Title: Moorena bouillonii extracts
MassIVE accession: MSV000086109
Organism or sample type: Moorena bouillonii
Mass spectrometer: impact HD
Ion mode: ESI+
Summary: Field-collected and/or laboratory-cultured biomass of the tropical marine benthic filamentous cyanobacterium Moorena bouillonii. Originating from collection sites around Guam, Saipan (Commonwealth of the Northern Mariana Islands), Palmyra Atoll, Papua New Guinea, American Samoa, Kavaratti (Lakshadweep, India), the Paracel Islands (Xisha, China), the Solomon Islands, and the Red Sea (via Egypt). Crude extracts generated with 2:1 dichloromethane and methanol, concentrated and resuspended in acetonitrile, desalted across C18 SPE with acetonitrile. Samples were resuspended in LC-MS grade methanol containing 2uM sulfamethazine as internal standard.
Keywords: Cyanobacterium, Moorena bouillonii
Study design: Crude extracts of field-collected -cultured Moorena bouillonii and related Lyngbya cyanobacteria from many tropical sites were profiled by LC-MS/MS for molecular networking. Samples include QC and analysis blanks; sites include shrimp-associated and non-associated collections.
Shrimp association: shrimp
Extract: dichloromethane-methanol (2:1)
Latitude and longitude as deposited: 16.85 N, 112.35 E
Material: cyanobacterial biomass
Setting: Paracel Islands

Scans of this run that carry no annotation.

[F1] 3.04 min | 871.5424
147.0596[15] 149.0723[13] 210.0404[10] 210.1301[32] 224.1470[54]
248.1118[20] 292.1403[30] 362.1902[25] 363.1914[13] 421.1368[10]
489.2846[28] 490.2338[10] 490.2931[10] 532.3632[14] 575.2747[13]
578.3774[45] 579.3843[14] 602.3762[59] 603.3786[16] 868.4850[16]
869.4547[16] 871.5446[999]

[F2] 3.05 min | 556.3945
86.0656[421] 87.0687[33] 100.0831[384] 101.0860[31] 125.0703[22]
131.0235[64] 151.0524[24] 164.0851[72] 184.1139[21] 193.0670[45]
200.1463[999] 201.1494[128] 224.1117[63] 228.1435[974] 229.1470[123]

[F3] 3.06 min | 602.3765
100.0829[15] 166.1021[15] 196.1510[10] 197.0589[15] 208.1144[12]
210.1312[68] 211.1337[31] 224.1486[106] 225.1501[15] 230.0980[9]
246.1318[22] 248.1114[162] 249.1144[15] 250.1264[29] 262.1269[18]
264.1424[9] 320.1381[18] 324.1702[21] 362.1857[372] 363.1898[79]
364.2006[61] 365.1492[52] 365.2045[9] 366.1498[13] 377.2339[13]
447.2419[9] 489.2898[100] 490.2926[38] 491.3019[30] 492.2536[14]
492.3091[8] 502.3202[14] 600.3719[9] 602.3768[999]

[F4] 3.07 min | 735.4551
138.0274[8] 142.0962[8] 210.1321[37] 224.1469[79] 225.1501[10]
226.0543[7] 232.1160[8] 242.0624[10] 252.1063[14] 262.1285[117]
263.1338[16] 265.1408[8] 310.1521[7] 340.1259[15] 356.1469[8]
365.2054[8] 376.2025[120] 377.2034[33] 381.1959[14] 453.2176[8]
474.2924[16] 489.2892[94] 490.2986[26] 491.2895[7] 495.2608[42]
497.2616[6] 596.3341[9] 602.3750[14] 608.3494[37] 609.3631[7]
616.3916[81] 617.3951[28] 618.3823[11] 732.4655[16] 733.4642[13]
735.4532[999]

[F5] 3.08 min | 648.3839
86.0656[84] 156.1161[102] 168.0783[101] 178.1005[85] 182.1348[174]
190.0651[72] 206.1341[199] 208.0777[113] 210.1316[570] 211.1349[75]
224.1482[76] 232.1149[199] 250.1272[341] 253.0544[999] 254.0569[121]
266.0860[169] 276.1075[142] 335.1849[112] 355.2513[160] 366.1440[429]
367.1472[66] 377.2328[140] 379.1738[82] 390.1814[287] 405.2665[145]
411.1912[130] 472.3076[65] 490.3212[341] 491.3260[98] 493.2495[118]
503.2664[73] 532.3687[84] 602.3749[68] 630.3715[289] 631.3775[106]
648.3835[847]

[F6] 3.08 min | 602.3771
100.0830[11] 166.1007[10] 196.1510[8] 197.0589[13] 206.0603[10]
210.1318[34] 211.1336[12] 224.1489[62] 225.1500[13] 246.1322[22]
248.1110[189] 249.1152[32] 250.1266[14] 262.1295[8] 264.1427[8]
320.1347[16] 324.1670[19] 362.1860[416] 363.1896[86] 364.1985[31]
365.1508[16] 377.2333[20] 489.2904[129] 490.2934[35] 491.3017[11]
602.3771[999]

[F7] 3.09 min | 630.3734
86.0658[26] 96.0148[68] 102.0630[25] 138.1032[22] 156.1158[43]
168.0802[22] 182.0992[26] 182.1340[76] 183.1370[30] 210.0960[96]
210.1314[999] 211.0987[44] 211.1348[366] 212.1383[39] 224.1479[84]
225.1517[21] 238.1279[32] 239.1317[28] 253.0548[57] 323.1861[92]
324.1896[109] 355.2511[41] 356.2541[44] 366.1432[82] 390.1824[31]
451.2945[22] 477.2899[38] 493.2480[62] 593.3976[59] 630.3727[423]

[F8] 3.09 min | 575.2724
141.0278[12] 152.0473[17] 155.0447[7] 168.0783[17] 181.0900[6]
196.0756[9] 210.1306[11] 224.1481[314] 246.0941[8] 250.1269[23]
268.1400[15] 322.1927[8] 324.1472[30] 355.1544[138] 356.1570[27]
371.1523[8] 395.2428[11] 427.2148[109] 428.2188[34] 532.3710[42]
533.3737[11] 537.3519[15] 575.2713[999]

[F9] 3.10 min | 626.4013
86.0651[30] 96.0147[77] 114.0276[24] 156.1157[69] 168.0808[26]
182.0977[39] 182.1342[98] 210.0950[157] 210.1314[999] 211.0990[20]
211.1347[138] 224.1485[38] 238.1286[73] 323.1865[223] 324.1893[46]
355.2503[79] 450.2915[34] 592.3956[64] 593.3976[23] 623.0317[170]
624.0338[51]

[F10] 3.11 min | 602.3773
197.0596[14] 210.1317[12] 224.1481[48] 225.1520[10] 246.1319[19]
248.1116[200] 249.1141[30] 320.1378[17] 324.1689[12] 362.1855[453]
363.1892[99] 364.1944[15] 377.2335[20] 489.2902[128] 490.2931[37]
502.3221[11] 602.3770[999]

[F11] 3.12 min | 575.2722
152.0482[39] 210.1318[21] 224.1484[926] 226.1277[23] 322.1898[37]
324.1476[29] 355.1539[129] 356.1565[35] 427.2156[122] 428.2178[20]
575.2714[999]

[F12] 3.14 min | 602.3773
197.0606[11] 224.1481[39] 246.1319[15] 248.1112[192] 249.1149[28]
320.1367[14] 324.1689[12] 362.1861[454] 363.1892[96] 364.1927[12]
377.2344[18] 489.2904[129] 490.2931[38] 502.3231[11] 602.3773[999]

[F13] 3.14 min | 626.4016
86.0652[32] 96.0148[67] 114.0277[24] 156.1158[62] 168.0815[24]
182.0974[31] 182.1342[95] 210.0952[144] 210.1315[999] 211.1346[126]
224.1483[35] 238.1284[66] 323.1865[227] 324.1897[48] 355.2507[76]
450.2911[34] 592.3942[64] 593.3965[25] 623.0316[125] 624.0334[35]

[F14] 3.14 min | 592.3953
86.0656[140] 96.0148[452] 97.0185[33] 97.0352[32] 100.0826[61]
114.0276[143] 156.1147[22] 182.0983[159] 182.1336[461] 183.1024[25]
183.1379[74] 196.1516[22] 198.1307[25] 210.0943[566] 210.1318[999]
211.0981[96] 211.1347[131] 224.1480[157] 226.1264[41] 238.1281[223]
239.1325[28] 295.1927[29] 323.1871[410] 324.1876[95] 355.2497[289]
356.2516[47] 450.2919[37] 479.3431[32] 589.3128[69] 589.3676[35]
590.3193[79] 590.3788[47] 592.3948[152]

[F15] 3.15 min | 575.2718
152.0479[37] 224.1483[999] 226.1277[25] 322.1909[40] 355.1547[53]
427.2143[47] 575.2715[403]

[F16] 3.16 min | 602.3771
166.1012[10] 197.0600[12] 224.1481[42] 246.1319[19] 248.1113[195]
249.1145[28] 320.1369[14] 324.1683[11] 362.1858[450] 363.1894[93]
364.1914[13] 377.2339[19] 489.2902[129] 490.2939[36] 502.3226[12]
602.3770[999]

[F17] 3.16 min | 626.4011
86.0651[31] 96.0146[68] 114.0278[24] 156.1160[63] 168.0805[24]
182.0981[35] 182.1341[94] 210.0952[141] 210.1316[999] 211.1349[132]
224.1483[35] 238.1282[65] 323.1865[227] 324.1900[47] 355.2507[69]
450.2920[30] 592.3945[61] 593.3983[24] 623.0315[124] 624.0337[31]

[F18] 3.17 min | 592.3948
86.0656[175] 96.0149[370] 97.0166[26] 100.0825[69] 114.0278[115]
156.1160[24] 182.0976[178] 182.1345[418] 183.1378[45] 196.1529[33]
210.0952[509] 210.1315[999] 211.1003[105] 211.1350[138] 212.1435[23]
224.1476[195] 226.1265[28] 238.1276[242] 239.1324[32] 295.1925[33]
323.1866[466] 324.1899[103] 325.1916[20] 355.2506[308] 356.2516[52]
450.2927[43] 476.2776[47] 479.3417[23] 589.3171[67] 589.3610[57]
590.3188[50] 590.3698[30] 592.3945[101]

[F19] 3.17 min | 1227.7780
366.1445[27] 602.3772[999] 603.3802[332] 604.3826[59] 630.3740[34]
648.3835[404] 649.3865[149] 650.3923[41] 651.3852[57]

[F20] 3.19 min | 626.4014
86.0651[29] 96.0146[63] 100.0831[21] 114.0275[23] 156.1160[59]
168.0806[22] 182.0979[36] 182.1341[94] 210.0954[131] 210.1314[999]
211.1346[129] 224.1486[44] 238.1282[64] 323.1861[220] 324.1888[44]
355.2505[66] 450.2917[31] 592.3942[61] 623.0314[166] 624.0336[43]

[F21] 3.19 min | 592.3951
86.0651[92] 96.0148[307] 97.0340[21] 100.0836[64] 114.0284[86]
115.0302[22] 128.0800[22] 156.1155[35] 182.0981[97] 182.1341[366]
183.1380[62] 196.0808[20] 210.0944[425] 210.1314[999] 211.0981[64]
211.1355[130] 224.1480[226] 226.1277[32] 238.1287[195] 295.1870[23]
323.1859[406] 324.1868[42] 325.1900[33] 355.2507[286] 356.2538[37]
363.1861[23] 450.2964[41] 476.2810[48] 589.3164[69] 589.3663[62]
590.3134[35] 590.3651[50] 592.3932[87]

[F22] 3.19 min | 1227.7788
366.1429[25] 602.3770[999] 603.3806[310] 604.3829[64] 630.3712[32]
648.3832[391] 649.3864[155] 650.3915[48] 651.3847[65]

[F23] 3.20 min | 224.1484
83.0177[103] 98.0690[23] 122.0694[20] 124.0499[332] 125.0539[22]
138.0689[39] 152.0477[999] 153.0520[68] 166.0652[47] 168.0786[25]
181.0895[42] 182.0976[88] 207.0162[30] 208.9963[24] 224.1474[143]

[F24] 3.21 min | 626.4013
86.0653[27] 96.0148[55] 100.0827[40] 156.1155[56] 168.0802[22]
182.0974[22] 182.1338[105] 196.0785[34] 210.0958[88] 210.1315[999]
211.1348[129] 224.1481[69] 238.1288[47] 323.1863[188] 324.1889[32]
355.2505[45] 450.2909[27] 541.0080[28] 592.3950[38] 623.0311[270]
624.0344[67]

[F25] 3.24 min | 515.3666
100.0828[999] 101.0862[81] 214.1630[919] 215.1666[124] 242.1600[666]
243.1632[95]

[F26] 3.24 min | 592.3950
96.0149[304] 100.0828[315] 114.0273[50] 133.0602[56] 156.1163[32]
168.0815[76] 182.1339[387] 183.1377[79] 196.0782[280] 196.1508[37]
197.0799[28] 210.0953[86] 210.1312[999] 211.1343[115] 224.1477[264]
238.1264[126] 248.1101[49] 249.1138[40] 323.1866[370] 324.1901[57]
333.1599[40] 355.2490[49] 356.2573[32] 362.1862[54] 363.1877[87]
411.2113[35] 466.1514[172] 467.1520[31] 468.1517[99] 475.2732[124]
476.2793[229] 477.2821[73] 537.3469[105] 589.3632[460] 590.3676[159]
592.3934[77]

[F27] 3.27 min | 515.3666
100.0829[999] 101.0862[70] 214.1632[887] 215.1663[134] 242.1600[628]
243.1634[95]

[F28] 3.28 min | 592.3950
96.0142[195] 100.0828[170] 114.0267[38] 168.0816[74] 182.1343[270]
183.1395[42] 196.0788[212] 210.1313[952] 211.1356[81] 224.1481[544]
225.1515[56] 238.1298[55] 247.1925[40] 248.1103[103] 249.1152[67]
250.1253[35] 291.2205[48] 310.1516[42] 323.1857[211] 355.2506[43]
362.1855[130] 363.1892[168] 364.1938[39] 365.1945[50] 429.2212[35]
450.2877[32] 466.1527[106] 468.1562[54] 475.2721[193] 476.2773[719]
477.2787[136] 503.2870[66] 537.3482[110] 589.3638[999] 590.3650[293]
592.3867[37]

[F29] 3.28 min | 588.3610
100.0832[27] 166.1000[21] 182.1352[21] 196.0781[20] 210.1310[45]
226.1281[19] 248.1112[131] 250.1268[31] 310.1515[55] 323.1878[17]
362.1865[245] 363.1892[50] 365.1976[24] 433.2228[19] 475.2743[762]
476.2778[202] 477.2808[36] 502.2856[50] 588.3608[999]

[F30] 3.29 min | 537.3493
83.0542[13] 100.0829[58] 111.0528[17] 122.0680[9] 143.0827[46]
154.0615[227] 155.0455[425] 156.0485[25] 166.0618[13] 168.0781[48]
173.0578[17] 178.0641[39] 196.0760[75] 214.1632[68] 215.1670[9]
242.1599[57] 264.1439[346] 265.1474[44] 281.1706[30] 282.1554[298]
283.1590[33] 295.1881[12] 296.1722[9] 395.2444[119] 396.2474[24]
423.2767[124] 424.2793[31] 537.3488[999]

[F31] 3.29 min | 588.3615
96.0141[21] 100.0830[26] 133.0593[18] 166.1021[19] 182.1333[38]
196.0783[28] 210.1324[59] 247.1914[20] 248.1113[142] 250.1257[35]
291.2222[20] 310.1523[48] 362.1850[241] 363.1892[63] 365.1967[27]
433.2278[37] 475.2742[850] 476.2781[234] 477.2792[31] 502.2874[65]
558.0162[25] 588.3616[999]

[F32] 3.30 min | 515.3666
100.0829[999] 101.0870[75] 214.1629[847] 215.1670[98] 242.1601[570]
243.1636[85]

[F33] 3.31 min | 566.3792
70.0309[26] 86.0652[167] 98.0302[420] 102.0627[146] 116.0435[48]
132.0777[67] 180.1192[123] 182.1330[43] 200.1461[90] 208.1157[157]
210.1306[67] 212.1107[384] 213.1130[31] 226.1268[182] 279.1954[35]
297.2065[797] 298.2083[125] 322.1896[68] 323.2234[204] 325.2031[256]
326.2085[43] 343.2139[112] 398.3198[74] 399.3216[57] 407.2847[999]
408.2857[278] 409.2892[53] 435.2800[816] 436.2842[232] 437.2830[35]
438.2907[50] 453.2910[434] 454.2941[147] 526.2382[39] 527.2372[32]
566.3798[395]

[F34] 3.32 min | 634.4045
166.1007[13] 197.0593[14] 210.1316[42] 211.1352[25] 212.1372[12]
224.1486[68] 225.1526[12] 246.1315[21] 247.1916[11] 248.1117[164]
249.1159[22] 252.1077[12] 253.0905[55] 254.0950[10] 264.1432[10]
280.1402[33] 291.2204[12] 324.1682[18] 362.1859[199] 363.1885[42]
377.2334[13] 380.1980[60] 381.2018[12] 394.2137[147] 395.2181[33]
447.2433[12] 489.2902[86] 490.2939[25] 493.2856[20] 521.3174[57]
522.3207[17] 602.3774[115] 603.3817[42] 631.3774[13] 632.3857[13]
634.4037[999]

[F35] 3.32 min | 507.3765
93.0402[47] 95.0556[64] 100.0826[232] 107.0572[203] 109.0736[74]
113.0323[999] 114.0356[83] 121.0749[33] 135.0915[30] 144.0784[501]
145.0803[58] 146.0941[606] 147.0966[48] 159.0951[26] 161.1108[53]
163.1268[25] 191.1603[121] 201.1466[86] 219.1569[261] 220.1608[45]
256.1755[31] 268.2138[139] 269.2172[24] 318.2678[29] 336.2794[25]
346.2646[43] 352.2774[26] 364.2760[576] 365.2797[126] 366.2841[25]
367.3243[41] 380.2726[37] 395.3196[804] 396.3240[223] 397.3259[36]
507.3736[112]

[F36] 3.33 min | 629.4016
100.0828[25] 182.1335[37] 196.0784[21] 210.1314[999] 211.1349[140]
224.1478[80] 228.1438[28] 248.1109[46] 323.1873[32] 362.1860[71]
394.2145[47] 489.2915[30] 602.3773[38]

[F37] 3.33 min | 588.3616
89.0288[34] 121.0379[25] 133.0610[36] 164.0460[21] 166.1007[21]
177.0920[18] 210.1316[26] 224.1508[17] 226.1286[17] 247.1894[41]
248.1107[144] 249.1124[20] 250.1262[32] 291.2197[44] 310.1523[53]
362.1848[243] 363.1899[53] 365.1997[27] 429.2679[21] 433.2257[28]
475.2744[803] 476.2781[238] 477.2809[34] 488.3059[18] 502.2859[72]
558.0137[19] 588.3611[999]

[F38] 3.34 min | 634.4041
166.1011[12] 197.0597[14] 210.1317[12] 211.1354[8] 224.1484[68]
225.1523[10] 246.1323[19] 247.1916[7] 248.1114[161] 249.1145[21]
252.1062[8] 253.0907[54] 254.0934[9] 264.1440[7] 280.1396[27]
291.2204[9] 320.1374[11] 324.1687[20] 362.1858[205] 363.1892[42]
364.1937[7] 377.2334[16] 380.1971[53] 381.2010[12] 394.2135[151]
395.2162[34] 447.2411[9] 489.2904[96] 490.2932[25] 493.2859[22]
494.2875[8] 521.3177[60] 522.3207[18] 602.3776[110] 603.3806[40]
634.4040[999]

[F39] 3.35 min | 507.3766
85.0331[23] 93.0400[41] 95.0553[55] 100.0829[214] 107.0573[195]
109.0728[88] 113.0322[999] 114.0353[60] 121.0746[32] 135.0921[38]
144.0783[523] 145.0801[61] 146.0939[557] 147.0970[50] 159.0940[29]
161.1109[39] 163.0898[21] 163.1260[21] 191.1605[119] 201.1452[68]
219.1574[275] 220.1607[47] 237.1695[21] 256.1771[24] 268.2140[129]
318.2691[22] 346.2649[54] 352.2759[24] 364.2763[534] 365.2795[130]
367.3222[38] 377.3094[25] 380.2698[25] 395.3203[677] 396.3221[209]
397.3274[27]

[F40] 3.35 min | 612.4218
210.1315[39] 224.1482[999] 225.1516[149]
